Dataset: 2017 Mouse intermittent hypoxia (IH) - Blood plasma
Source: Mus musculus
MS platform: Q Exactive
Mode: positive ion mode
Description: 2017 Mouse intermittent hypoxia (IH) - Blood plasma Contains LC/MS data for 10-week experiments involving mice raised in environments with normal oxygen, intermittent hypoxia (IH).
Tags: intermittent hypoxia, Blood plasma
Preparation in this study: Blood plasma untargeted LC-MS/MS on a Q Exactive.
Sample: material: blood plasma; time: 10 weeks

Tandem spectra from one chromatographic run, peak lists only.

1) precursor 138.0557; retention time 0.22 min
m/z 56.9653 intensiteit 354
m/z 74.0967 intensiteit 215
m/z 82.0140 intensiteit 128
m/z 100.0244 intensiteit 1000
m/z 101.0252 intensiteit 48
m/z 114.0892 intensiteit 21
m/z 118.0352 intensiteit 370
m/z 123.0406 intensiteit 56

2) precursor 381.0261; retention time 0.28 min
m/z 62.9822 intensiteit 160
m/z 80.9481 intensiteit 95
m/z 135.0033 intensiteit 264
m/z 199.9914 intensiteit 674
m/z 203.0534 intensiteit 388
m/z 255.0330 intensiteit 232
m/z 269.0487 intensiteit 65
m/z 323.0205 intensiteit 163
m/z 337.0362 intensiteit 119
m/z 381.0263 intensiteit 1000

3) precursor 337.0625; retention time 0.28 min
m/z 80.9481 intensiteit 70
m/z 132.0037 intensiteit 174
m/z 135.0034 intensiteit 179
m/z 138.0531 intensiteit 69
m/z 175.0459 intensiteit 77
m/z 203.0775 intensiteit 142
m/z 204.0249 intensiteit 274
m/z 247.0668 intensiteit 68
m/z 279.0567 intensiteit 161
m/z 337.0627 intensiteit 1000

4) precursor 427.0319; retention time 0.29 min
m/z 62.9822 intensiteit 50
m/z 96.9220 intensiteit 167
m/z 135.0034 intensiteit 161
m/z 191.0409 intensiteit 51
m/z 199.9914 intensiteit 335
m/z 255.0331 intensiteit 105
m/z 323.0205 intensiteit 78
m/z 337.0363 intensiteit 71
m/z 381.0264 intensiteit 1000
m/z 382.0299 intensiteit 129

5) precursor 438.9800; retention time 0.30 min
m/z 62.9822 intensiteit 47
m/z 80.9481 intensiteit 33
m/z 135.0033 intensiteit 143
m/z 154.9694 intensiteit 48
m/z 191.0408 intensiteit 33
m/z 199.9913 intensiteit 53
m/z 255.0329 intensiteit 24
m/z 381.0280 intensiteit 118
m/z 403.0081 intensiteit 1000
m/z 404.0111 intensiteit 105

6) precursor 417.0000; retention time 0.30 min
m/z 62.9822 intensiteit 54
m/z 96.9219 intensiteit 58
m/z 199.9914 intensiteit 318
m/z 255.0330 intensiteit 103
m/z 269.0486 intensiteit 57
m/z 323.0204 intensiteit 71
m/z 337.0362 intensiteit 60
m/z 359.0442 intensiteit 89
m/z 381.0263 intensiteit 1000
m/z 382.0298 intensiteit 101

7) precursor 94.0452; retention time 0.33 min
m/z 56.9653 intensiteit 97
m/z 61.0401 intensiteit 66
m/z 62.0243 intensiteit 36
m/z 71.0295 intensiteit 1000
m/z 72.0282 intensiteit 150
m/z 77.0131 intensiteit 59
m/z 78.0372 intensiteit 39
m/z 79.0181 intensiteit 21
m/z 80.0346 intensiteit 197
m/z 81.0334 intensiteit 33

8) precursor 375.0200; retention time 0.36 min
m/z 80.9481 intensiteit 361
m/z 135.0034 intensiteit 597
m/z 154.9695 intensiteit 263
m/z 210.9896 intensiteit 140
m/z 243.0654 intensiteit 76
m/z 285.0226 intensiteit 108
m/z 287.0556 intensiteit 144
m/z 315.0679 intensiteit 274
m/z 331.0451 intensiteit 199
m/z 375.0184 intensiteit 1000

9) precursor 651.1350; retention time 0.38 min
m/z 182.0428 intensiteit 30
m/z 199.9914 intensiteit 21
m/z 269.0486 intensiteit 62
m/z 287.0593 intensiteit 26
m/z 315.0802 intensiteit 1000
m/z 316.0835 intensiteit 114
m/z 359.0445 intensiteit 392
m/z 360.0482 intensiteit 45

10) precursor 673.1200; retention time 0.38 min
m/z 199.9914 intensiteit 80
m/z 203.0775 intensiteit 43
m/z 204.0249 intensiteit 96
m/z 279.0566 intensiteit 47
m/z 315.0803 intensiteit 947
m/z 316.0836 intensiteit 109
m/z 337.0622 intensiteit 1000
m/z 338.0656 intensiteit 117
m/z 359.0446 intensiteit 38
m/z 381.0263 intensiteit 328

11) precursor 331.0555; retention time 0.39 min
m/z 56.9653 intensiteit 161
m/z 164.0231 intensiteit 48
m/z 199.0762 intensiteit 96
m/z 225.0549 intensiteit 247
m/z 243.0655 intensiteit 267
m/z 261.0759 intensiteit 62
m/z 269.0448 intensiteit 135
m/z 287.0554 intensiteit 383
m/z 305.0660 intensiteit 128
m/z 331.0550 intensiteit 1000

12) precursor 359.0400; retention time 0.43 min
m/z 62.9822 intensiteit 89
m/z 132.0038 intensiteit 84
m/z 199.9915 intensiteit 183
m/z 204.0249 intensiteit 135
m/z 255.0332 intensiteit 91
m/z 257.0488 intensiteit 74
m/z 269.0488 intensiteit 524
m/z 287.0594 intensiteit 160
m/z 301.0387 intensiteit 123
m/z 359.0445 intensiteit 1000

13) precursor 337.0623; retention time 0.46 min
m/z 132.0037 intensiteit 167
m/z 138.0532 intensiteit 68
m/z 175.0459 intensiteit 82
m/z 203.0776 intensiteit 147
m/z 204.0250 intensiteit 279
m/z 217.0563 intensiteit 59
m/z 233.0511 intensiteit 57
m/z 247.0668 intensiteit 68
m/z 279.0567 intensiteit 161
m/z 337.0624 intensiteit 1000

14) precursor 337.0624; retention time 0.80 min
m/z 132.0037 intensiteit 144
m/z 138.0531 intensiteit 75
m/z 175.0459 intensiteit 80
m/z 203.0775 intensiteit 127
m/z 204.0249 intensiteit 252
m/z 217.0562 intensiteit 62
m/z 221.0874 intensiteit 56
m/z 247.0667 intensiteit 62
m/z 279.0566 intensiteit 138
m/z 337.0623 intensiteit 1000

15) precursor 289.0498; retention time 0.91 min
m/z 56.9653 intensiteit 110
m/z 84.9599 intensiteit 97
m/z 90.9768 intensiteit 191
m/z 192.0339 intensiteit 117
m/z 215.0497 intensiteit 80
m/z 249.0613 intensiteit 333
m/z 261.0550 intensiteit 1000
m/z 262.0587 intensiteit 123
m/z 279.0655 intensiteit 393
m/z 284.0716 intensiteit 76

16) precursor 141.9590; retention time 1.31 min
m/z 56.9653 intensiteit 85
m/z 70.0129 intensiteit 156
m/z 79.0181 intensiteit 1000
m/z 84.9599 intensiteit 64
m/z 88.0233 intensiteit 448
m/z 120.0239 intensiteit 24

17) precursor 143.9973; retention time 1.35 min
m/z 56.9653 intensiteit 116
m/z 70.0129 intensiteit 146
m/z 79.0181 intensiteit 1000
m/z 81.0145 intensiteit 40
m/z 84.9599 intensiteit 335
m/z 85.0286 intensiteit 38
m/z 88.0233 intensiteit 494
m/z 99.0442 intensiteit 98
m/z 102.9704 intensiteit 73
m/z 122.0196 intensiteit 83

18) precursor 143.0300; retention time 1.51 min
m/z 56.9653 intensiteit 99
m/z 70.0129 intensiteit 145
m/z 79.0181 intensiteit 1000
m/z 84.9599 intensiteit 144
m/z 88.0233 intensiteit 450
m/z 102.9704 intensiteit 33
m/z 120.0239 intensiteit 23

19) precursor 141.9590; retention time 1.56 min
m/z 56.9653 intensiteit 79
m/z 70.0129 intensiteit 158
m/z 79.0181 intensiteit 1000
m/z 84.9598 intensiteit 34
m/z 88.0233 intensiteit 438

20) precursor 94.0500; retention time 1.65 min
m/z 62.0242 intensiteit 28
m/z 67.0546 intensiteit 51
m/z 68.0499 intensiteit 27
m/z 71.0295 intensiteit 1000
m/z 72.0282 intensiteit 135
m/z 80.0346 intensiteit 248
m/z 81.0335 intensiteit 33
m/z 83.0378 intensiteit 22

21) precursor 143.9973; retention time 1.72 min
m/z 56.9653 intensiteit 122
m/z 70.0129 intensiteit 148
m/z 79.0181 intensiteit 1000
m/z 81.0145 intensiteit 36
m/z 84.9599 intensiteit 130
m/z 85.0286 intensiteit 21
m/z 88.0233 intensiteit 471
m/z 99.0442 intensiteit 47
m/z 102.9705 intensiteit 28
m/z 122.0196 intensiteit 57

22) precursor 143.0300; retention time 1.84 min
m/z 56.9653 intensiteit 90
m/z 70.0129 intensiteit 153
m/z 79.0181 intensiteit 1000
m/z 84.9599 intensiteit 53
m/z 88.0233 intensiteit 392

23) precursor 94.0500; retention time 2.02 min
m/z 54.0344 intensiteit 34
m/z 60.0221 intensiteit 20
m/z 62.0243 intensiteit 29
m/z 67.0546 intensiteit 72
m/z 68.0499 intensiteit 21
m/z 71.0295 intensiteit 1000
m/z 72.0282 intensiteit 144
m/z 80.0346 intensiteit 234
m/z 81.0333 intensiteit 36

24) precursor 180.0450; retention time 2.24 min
m/z 56.9653 intensiteit 1000
m/z 97.9915 intensiteit 414
m/z 111.9686 intensiteit 90
m/z 116.0023 intensiteit 311
m/z 116.9722 intensiteit 60
m/z 121.1016 intensiteit 82
m/z 129.9794 intensiteit 54
m/z 136.0763 intensiteit 42
m/z 139.0183 intensiteit 42
m/z 140.0688 intensiteit 268

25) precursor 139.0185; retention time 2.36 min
m/z 56.9653 intensiteit 1000
m/z 72.9375 intensiteit 36
m/z 74.0968 intensiteit 678
m/z 97.9915 intensiteit 49
m/z 98.9844 intensiteit 130
m/z 113.9640 intensiteit 46
m/z 114.0893 intensiteit 61
m/z 116.0022 intensiteit 40
m/z 116.9666 intensiteit 53
m/z 116.9723 intensiteit 42

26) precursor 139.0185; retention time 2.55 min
m/z 56.9654 intensiteit 1000
m/z 72.9375 intensiteit 40
m/z 74.0968 intensiteit 346
m/z 94.0654 intensiteit 40
m/z 97.9916 intensiteit 57
m/z 98.9844 intensiteit 154
m/z 99.0555 intensiteit 42
m/z 113.9641 intensiteit 62
m/z 116.9666 intensiteit 58
m/z 116.9723 intensiteit 43

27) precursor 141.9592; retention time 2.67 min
m/z 56.9653 intensiteit 82
m/z 70.0130 intensiteit 158
m/z 79.0181 intensiteit 1000
m/z 88.0233 intensiteit 416
m/z 102.0340 intensiteit 28

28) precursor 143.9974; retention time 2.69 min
m/z 56.9653 intensiteit 132
m/z 70.0130 intensiteit 154
m/z 79.0182 intensiteit 1000
m/z 81.0145 intensiteit 39
m/z 84.9599 intensiteit 22
m/z 88.0233 intensiteit 498
m/z 91.0276 intensiteit 23
m/z 99.0443 intensiteit 31
m/z 102.0341 intensiteit 29
m/z 122.0197 intensiteit 32

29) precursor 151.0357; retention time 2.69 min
m/z 79.0182 intensiteit 146
m/z 87.0043 intensiteit 1000
m/z 88.0045 intensiteit 327
m/z 88.0234 intensiteit 721
m/z 97.0098 intensiteit 218
m/z 97.0287 intensiteit 168
m/z 110.0204 intensiteit 193
m/z 111.0206 intensiteit 190
m/z 113.9641 intensiteit 322
m/z 131.9748 intensiteit 192

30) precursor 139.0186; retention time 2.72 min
m/z 56.9654 intensiteit 1000
m/z 72.9374 intensiteit 39
m/z 74.0968 intensiteit 557
m/z 97.9916 intensiteit 58
m/z 98.9844 intensiteit 134
m/z 99.0554 intensiteit 40
m/z 113.9641 intensiteit 60
m/z 114.0894 intensiteit 58
m/z 116.0022 intensiteit 46
m/z 116.9723 intensiteit 47

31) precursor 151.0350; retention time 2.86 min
m/z 79.0182 intensiteit 173
m/z 87.0043 intensiteit 1000
m/z 88.0044 intensiteit 388
m/z 88.0234 intensiteit 656
m/z 97.0098 intensiteit 255
m/z 97.0287 intensiteit 242
m/z 110.0204 intensiteit 188
m/z 111.0206 intensiteit 204
m/z 113.9641 intensiteit 354
m/z 131.9749 intensiteit 221

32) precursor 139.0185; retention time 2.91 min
m/z 56.9654 intensiteit 1000
m/z 72.9375 intensiteit 37
m/z 74.0968 intensiteit 595
m/z 97.9915 intensiteit 48
m/z 98.9844 intensiteit 129
m/z 99.0556 intensiteit 43
m/z 113.9641 intensiteit 63
m/z 114.0893 intensiteit 53
m/z 116.0023 intensiteit 36
m/z 116.9723 intensiteit 48

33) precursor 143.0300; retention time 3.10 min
m/z 56.9653 intensiteit 109
m/z 70.0129 intensiteit 174
m/z 79.0181 intensiteit 1000
m/z 88.0233 intensiteit 380
m/z 91.0276 intensiteit 20
m/z 102.0340 intensiteit 39

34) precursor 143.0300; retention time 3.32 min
m/z 56.9653 intensiteit 112
m/z 70.0130 intensiteit 179
m/z 79.0181 intensiteit 1000
m/z 88.0233 intensiteit 365
m/z 102.0341 intensiteit 40

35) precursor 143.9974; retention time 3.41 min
m/z 56.9653 intensiteit 129
m/z 70.0130 intensiteit 151
m/z 79.0182 intensiteit 1000
m/z 81.0145 intensiteit 44
m/z 88.0233 intensiteit 453
m/z 90.0197 intensiteit 21
m/z 91.0276 intensiteit 27
m/z 102.0341 intensiteit 35
m/z 121.9666 intensiteit 30
m/z 122.0197 intensiteit 34

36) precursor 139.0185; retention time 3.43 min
m/z 56.9653 intensiteit 1000
m/z 72.9375 intensiteit 63
m/z 74.0968 intensiteit 850
m/z 97.9916 intensiteit 58
m/z 98.9844 intensiteit 185
m/z 99.0556 intensiteit 49
m/z 113.9641 intensiteit 70
m/z 114.0893 intensiteit 87
m/z 116.9724 intensiteit 76
m/z 131.9748 intensiteit 42

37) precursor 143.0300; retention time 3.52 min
m/z 56.9653 intensiteit 110
m/z 70.0129 intensiteit 175
m/z 79.0181 intensiteit 1000
m/z 88.0233 intensiteit 362
m/z 91.0275 intensiteit 24
m/z 102.0340 intensiteit 46

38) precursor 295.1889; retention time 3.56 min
m/z 58.0657 intensiteit 790
m/z 84.9599 intensiteit 111
m/z 90.9768 intensiteit 82
m/z 158.9279 intensiteit 79
m/z 176.9387 intensiteit 101
m/z 204.9341 intensiteit 133
m/z 214.9182 intensiteit 112
m/z 232.9287 intensiteit 605
m/z 250.9393 intensiteit 382
m/z 295.1886 intensiteit 1000

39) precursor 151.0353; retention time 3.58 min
m/z 87.0043 intensiteit 1000
m/z 88.0044 intensiteit 479
m/z 88.0234 intensiteit 454
m/z 96.0095 intensiteit 133
m/z 97.0098 intensiteit 302
m/z 97.0287 intensiteit 127
m/z 110.0204 intensiteit 247
m/z 111.0206 intensiteit 351
m/z 113.9641 intensiteit 336
m/z 131.9749 intensiteit 201

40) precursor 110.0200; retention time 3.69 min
m/z 72.9375 intensiteit 33
m/z 77.9991 intensiteit 67
m/z 86.0067 intensiteit 30
m/z 87.0043 intensiteit 1000
m/z 88.0043 intensiteit 33
m/z 90.9478 intensiteit 21
m/z 96.0095 intensiteit 143
m/z 110.0204 intensiteit 23

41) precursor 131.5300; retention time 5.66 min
m/z 86.0966 intensiteit 138
m/z 87.0042 intensiteit 1000
m/z 88.0044 intensiteit 256
m/z 89.0022 intensiteit 116
m/z 96.0095 intensiteit 113
m/z 97.0097 intensiteit 203
m/z 98.0074 intensiteit 81
m/z 110.0203 intensiteit 177
m/z 111.0206 intensiteit 135
m/z 113.9641 intensiteit 440

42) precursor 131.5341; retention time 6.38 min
m/z 86.0967 intensiteit 164
m/z 87.0042 intensiteit 284
m/z 88.0044 intensiteit 1000
m/z 89.0022 intensiteit 438
m/z 97.0098 intensiteit 595
m/z 98.0074 intensiteit 281
m/z 111.0206 intensiteit 535
m/z 112.0183 intensiteit 231
m/z 113.9642 intensiteit 123
m/z 115.9645 intensiteit 288

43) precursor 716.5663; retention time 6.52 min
m/z 81.0702 intensiteit 30
m/z 86.0966 intensiteit 99
m/z 95.0857 intensiteit 32
m/z 125.0003 intensiteit 40
m/z 184.0740 intensiteit 1000
m/z 252.2689 intensiteit 113
m/z 264.2690 intensiteit 602
m/z 265.2724 intensiteit 97
m/z 282.2795 intensiteit 42
m/z 518.4951 intensiteit 59

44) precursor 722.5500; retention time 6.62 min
m/z 86.0966 intensiteit 134
m/z 95.0857 intensiteit 28
m/z 125.0003 intensiteit 49
m/z 184.0741 intensiteit 1000
m/z 185.0775 intensiteit 177
m/z 186.0782 intensiteit 44
m/z 722.5564 intensiteit 171

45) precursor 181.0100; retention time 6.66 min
m/z 57.9353 intensiteit 43
m/z 98.9615 intensiteit 64
m/z 116.9723 intensiteit 1000
m/z 118.9678 intensiteit 163
m/z 125.9727 intensiteit 41
m/z 139.9885 intensiteit 893
m/z 140.9964 intensiteit 94
m/z 141.9838 intensiteit 94
m/z 148.9621 intensiteit 131
m/z 171.9781 intensiteit 86

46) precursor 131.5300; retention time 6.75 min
m/z 86.0966 intensiteit 125
m/z 87.0042 intensiteit 208
m/z 88.0044 intensiteit 1000
m/z 89.0021 intensiteit 453
m/z 97.0098 intensiteit 744
m/z 98.0075 intensiteit 307
m/z 111.0206 intensiteit 480
m/z 112.0182 intensiteit 242
m/z 115.9644 intensiteit 278
m/z 117.9600 intensiteit 86

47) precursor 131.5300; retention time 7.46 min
m/z 86.0966 intensiteit 103
m/z 87.0042 intensiteit 132
m/z 88.0044 intensiteit 1000
m/z 89.0021 intensiteit 428
m/z 97.0097 intensiteit 677
m/z 98.0074 intensiteit 291
m/z 111.0205 intensiteit 412
m/z 112.0182 intensiteit 199
m/z 115.9644 intensiteit 351
m/z 117.9598 intensiteit 119

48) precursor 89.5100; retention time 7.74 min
m/z 55.0548 intensiteit 49
m/z 72.0449 intensiteit 35
m/z 72.0811 intensiteit 1000

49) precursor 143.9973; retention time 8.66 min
m/z 56.9653 intensiteit 130
m/z 70.0129 intensiteit 135
m/z 79.0181 intensiteit 1000
m/z 84.9599 intensiteit 628
m/z 88.0233 intensiteit 541
m/z 99.0442 intensiteit 65
m/z 102.9705 intensiteit 140
m/z 120.9812 intensiteit 64
m/z 121.9665 intensiteit 95
m/z 122.0196 intensiteit 104

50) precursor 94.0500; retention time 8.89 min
m/z 62.0243 intensiteit 49
m/z 67.0547 intensiteit 75
m/z 71.0295 intensiteit 1000
m/z 72.0282 intensiteit 118
m/z 80.0346 intensiteit 264
m/z 81.0334 intensiteit 36
